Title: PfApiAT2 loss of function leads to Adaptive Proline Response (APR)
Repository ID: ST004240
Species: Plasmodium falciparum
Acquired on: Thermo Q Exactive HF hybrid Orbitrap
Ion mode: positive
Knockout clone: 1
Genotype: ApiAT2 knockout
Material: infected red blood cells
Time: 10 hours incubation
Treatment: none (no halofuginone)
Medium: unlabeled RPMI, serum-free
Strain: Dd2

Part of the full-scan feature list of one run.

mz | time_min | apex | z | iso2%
149.132 | 2.06 | 2.9e5 | - | -
508.457 | 2.06 | 2.8e5 | - | -
208.169 | 2.06 | 2.7e5 | - | -
366.284 | 2.06 | 2.6e5 | - | -
546.400 | 2.06 | 2.6e5 | - | -
125.060 | 2.06 | 2.6e5 | - | -
279.195 | 2.06 | 2.6e5 | - | -
195.088 | 2.06 | 2.5e5 | - | -
373.138 | 2.06 | 2.4e5 | - | -
184.169 | 2.06 | 2.4e5 | - | -
200.164 | 2.07 | 1.6e6 | 1 | -
212.164 | 2.07 | 1.4e6 | 1 | -
179.143 | 2.07 | 1.2e6 | - | -
149.931 | 2.07 | 1.2e6 | - | -
444.331 | 2.07 | 1.0e6 | 1 | -
251.164 | 2.07 | 9.5e5 | - | -
212.092 | 2.07 | 9.0e5 | - | -
575.503 | 2.07 | 8.8e5 | 1 | -
167.106 | 2.07 | 7.5e5 | - | -
161.132 | 2.07 | 6.9e5 | - | -
184.133 | 2.07 | 6.8e5 | - | -
253.179 | 2.07 | 6.8e5 | - | -
401.341 | 2.07 | 6.6e5 | 1 | -
242.175 | 2.07 | 6.3e5 | - | -
209.117 | 2.07 | 5.5e5 | - | -
348.289 | 2.07 | 5.3e5 | - | -
107.070 | 2.07 | 4.8e5 | - | -
125.096 | 2.07 | 4.6e5 | - | -
215.164 | 2.07 | 4.3e5 | - | -
496.420 | 2.07 | 4.0e5 | - | -
573.487 | 2.07 | 3.9e5 | - | -
107.086 | 2.07 | 3.9e5 | - | -
331.128 | 2.07 | 3.8e5 | - | -
210.185 | 2.07 | 3.8e5 | - | -
135.117 | 2.07 | 3.8e5 | - | -
81.070 | 2.07 | 3.7e5 | - | -
179.106 | 2.07 | 3.7e5 | - | -
401.159 | 2.07 | 3.7e5 | - | -
258.206 | 2.07 | 3.4e5 | - | -
217.107 | 2.07 | 3.4e5 | - | -
